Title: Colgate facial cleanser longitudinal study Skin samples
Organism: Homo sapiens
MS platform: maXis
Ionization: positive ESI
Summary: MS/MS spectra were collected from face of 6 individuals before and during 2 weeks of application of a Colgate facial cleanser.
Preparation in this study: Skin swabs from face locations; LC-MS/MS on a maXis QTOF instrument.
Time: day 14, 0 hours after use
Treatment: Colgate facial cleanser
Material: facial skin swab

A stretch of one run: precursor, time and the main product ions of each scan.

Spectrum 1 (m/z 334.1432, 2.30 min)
332.2147; 15
326.7562; 11
299.1219; 28
261.1640; 17
256.7326; 7
241.3051; 7
215.1444; 24
212.1063; 13
201.1250; 25
201.0941; 27
188.0712; 78
185.1298; 28
150.0260; 5
149.0613; 100
118.9946; 8

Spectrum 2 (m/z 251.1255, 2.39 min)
251.1289; 100
233.1202; 15
217.1228; 15
210.0823; 12
134.9895; 4
126.1291; 4
116.9114; 4
110.0724; 3
109.1056; 13

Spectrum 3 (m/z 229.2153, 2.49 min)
229.2180; 100
223.9021; 7
193.1870; 15
186.1207; 8
186.0474; 20
160.0877; 19
129.0897; 17
119.0293; 7
107.0839; 4
97.0692; 13
83.9685; 7

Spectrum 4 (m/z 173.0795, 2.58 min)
173.0779; 100
162.0088; 20
156.1039; 12
151.0200; 18
111.9144; 5
110.0714; 23

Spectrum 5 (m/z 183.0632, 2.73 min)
183.0631; 100
165.0912; 20
159.9682; 53
157.1110; 6

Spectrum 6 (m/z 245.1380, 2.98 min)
245.1406; 100
243.1773; 9
227.1987; 13
227.1208; 20
208.8035; 5
190.1141; 12
189.1136; 23
185.0942; 13
182.1552; 13
175.1225; 8
171.1006; 44
156.0788; 11
136.0826; 19
124.0832; 10
114.9923; 5
109.9740; 5

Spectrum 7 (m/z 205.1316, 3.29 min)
205.1336; 100
179.1290; 15
178.1238; 17
132.0993; 19
131.9740; 19

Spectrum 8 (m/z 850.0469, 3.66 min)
850.0496; 49
809.0171; 17
808.0007; 100
676.9789; 6
676.0224; 4
675.9727; 12
563.9598; 5
541.3450; 4
431.9516; 5
357.9574; 4
250.1468; 4
245.9362; 5
195.1068; 6

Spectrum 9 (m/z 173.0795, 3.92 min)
173.0788; 100
150.9717; 13
129.1117; 5
128.1033; 20
127.8371; 5
116.1495; 5
93.0715; 19

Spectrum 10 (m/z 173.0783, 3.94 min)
173.0806; 100
155.1079; 7
143.0078; 2
88.9182; 2

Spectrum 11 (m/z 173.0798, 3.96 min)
173.0783; 100
167.9534; 20
154.8016; 7
117.6920; 7
77.8513; 7

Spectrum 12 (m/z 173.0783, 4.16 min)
173.0800; 100
155.1096; 32
131.9290; 4

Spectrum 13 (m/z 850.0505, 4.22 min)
850.0602; 41
809.0091; 15
808.0095; 100
695.9996; 7
675.9742; 15
583.9808; 6
543.9521; 8
469.2574; 4
451.9535; 4
371.0776; 4
328.9587; 5
319.9334; 5
248.9202; 8

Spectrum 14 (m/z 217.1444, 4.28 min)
217.1457; 100
199.1315; 15
189.1109; 30
184.9877; 8
171.1002; 13
153.0938; 34
146.9988; 10
139.1057; 12
135.0780; 9
125.0986; 10
107.0836; 7
97.0989; 23

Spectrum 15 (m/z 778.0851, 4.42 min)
778.0877; 26
775.2844; 9
738.0389; 14
736.0403; 24
696.0077; 9
695.1586; 8
694.9711; 7
693.9910; 100
581.9749; 13
579.9707; 9
561.9557; 8
541.9644; 16
526.1562; 8
525.1844; 9
519.3010; 12
501.3757; 13
497.2576; 11
494.3197; 12
481.2812; 11
458.0273; 10
449.9645; 19
447.9519; 15
429.1432; 22
394.2427; 7
367.9924; 9
361.9400; 7
353.2318; 11
347.9871; 9
337.1266; 8
320.9233; 9
317.9299; 14
250.9174; 8
245.9384; 12
241.9131; 14
228.9304; 7
221.9376; 11

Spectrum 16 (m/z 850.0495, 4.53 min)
850.0544; 26
808.9989; 25
807.9977; 100
675.9765; 19
655.9767; 5
563.9611; 6
543.9568; 6
359.9493; 4
319.9307; 8
227.9281; 6

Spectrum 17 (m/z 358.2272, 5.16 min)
351.1546; 26
341.1960; 37
334.1554; 9
323.2856; 9
322.2715; 8
293.2072; 6
279.2386; 9
278.2747; 8
262.2487; 23
261.2395; 100
224.1512; 8
201.1156; 10
189.0266; 14
187.0306; 18
147.1138; 10
107.0723; 36
99.0802; 11

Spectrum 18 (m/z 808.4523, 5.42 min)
441.1805; 6
429.1877; 8
423.1765; 11
409.2020; 5
408.2121; 18
407.2080; 68
328.2519; 16
327.2509; 100

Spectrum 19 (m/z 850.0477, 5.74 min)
850.0468; 38
809.0050; 25
808.0015; 100
675.9881; 12
655.9757; 5
563.9692; 4

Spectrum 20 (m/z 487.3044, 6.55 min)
408.3662; 13
392.3451; 9
391.3409; 33
348.3194; 26
347.3141; 100
195.1229; 33
151.0956; 19
133.0865; 7

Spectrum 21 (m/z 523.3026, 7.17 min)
465.2776; 6
464.2767; 18
463.2736; 59
441.3612; 6
384.3196; 23
383.3156; 100

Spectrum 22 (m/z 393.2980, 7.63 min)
393.2962; 100
391.2785; 6
390.2097; 1
370.2104; 1
367.2067; 2
354.2618; 2
353.2920; 2
352.1930; 2
349.1883; 4
347.1947; 2
346.1879; 1
329.1808; 2
312.1796; 1
301.1259; 1
290.3261; 1
282.8870; 1
279.2344; 2
277.9160; 1
275.1822; 2
257.1071; 3
252.0539; 2
251.0506; 2
233.0427; 2
223.0998; 2
214.0004; 1
195.1205; 2
182.9750; 3
176.1517; 1
174.9945; 2
167.0300; 2
150.0244; 1
149.0582; 1
149.0262; 5
103.0688; 1

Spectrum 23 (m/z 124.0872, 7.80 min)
124.0864; 100
123.9650; 32
123.0946; 6
123.0761; 4

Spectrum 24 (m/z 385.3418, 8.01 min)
370.0343; 58
369.1964; 21
368.3363; 48
367.3434; 100
365.3038; 20
353.1990; 21
350.3761; 46
338.3416; 62
336.2408; 20
326.1013; 57
324.3742; 30
308.7347; 43
276.2766; 26
219.2081; 50
219.1748; 63
217.2034; 62
213.1654; 45
203.1821; 70
179.0707; 33
157.0631; 20
121.1033; 54

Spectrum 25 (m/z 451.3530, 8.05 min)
451.3475; 100
449.3222; 38
391.3340; 13
351.2539; 11
341.2532; 8
320.1976; 10
308.2586; 10
289.2698; 14
273.1850; 9
261.1815; 22
255.2289; 9
253.2052; 10
248.1737; 12
247.1630; 11
241.2009; 17
231.1789; 10
224.1699; 13
217.1988; 22
203.1797; 22
203.1082; 10
202.1692; 16
201.1635; 51
197.1323; 14
189.1629; 26
188.1581; 17
187.1523; 33
185.1268; 10
177.1642; 48
175.1512; 19
174.1345; 10
173.1368; 22
171.1130; 9
159.1209; 11
157.1005; 10
96.0875; 22
95.0841; 16

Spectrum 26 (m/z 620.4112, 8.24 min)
620.4060; 100
618.4392; 8
617.9346; 6
617.4311; 7
617.3328; 2
609.4134; 2
573.3535; 2
536.4844; 2
507.2760; 2
502.3544; 2
494.8098; 2
471.3538; 2
427.2961; 2
421.2168; 2
419.2049; 2
386.3804; 2
380.3198; 2
377.2096; 4
358.7675; 2
341.3427; 2
333.1908; 3
330.7315; 2
329.9680; 2
316.9449; 2
310.2096; 2
309.1798; 3
305.1528; 2
268.9184; 2
267.9423; 2
221.1339; 2
183.0730; 2
177.1148; 4
167.1047; 2
133.0879; 8
126.1414; 2

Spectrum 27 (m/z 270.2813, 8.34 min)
270.2789; 100
251.1996; 16
231.0936; 16
192.0561; 5
181.1587; 14
172.7868; 5
158.0637; 12
135.1287; 5
97.0983; 19

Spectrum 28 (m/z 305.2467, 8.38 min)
305.2429; 100
296.0745; 4
138.9518; 7

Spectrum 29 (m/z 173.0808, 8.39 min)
173.0775; 100
154.6540; 6
103.8098; 6

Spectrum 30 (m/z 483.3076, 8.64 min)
483.3023; 100
481.3646; 6
481.3304; 4
481.2307; 4
467.4451; 3
464.4453; 7
447.3761; 5
444.4341; 4
443.8193; 1
442.3025; 3
437.3156; 4
421.2232; 2
414.9827; 2
388.9506; 2
388.0060; 2
365.9148; 2
345.1401; 4
341.2762; 3
327.2558; 3
307.9246; 2
300.2255; 4
293.0971; 6
275.1698; 7
271.1626; 4
263.2414; 5
249.2606; 4
241.1869; 3
229.0761; 4
205.1608; 5
139.1087; 5
138.9395; 2
125.1313; 6
95.0875; 16
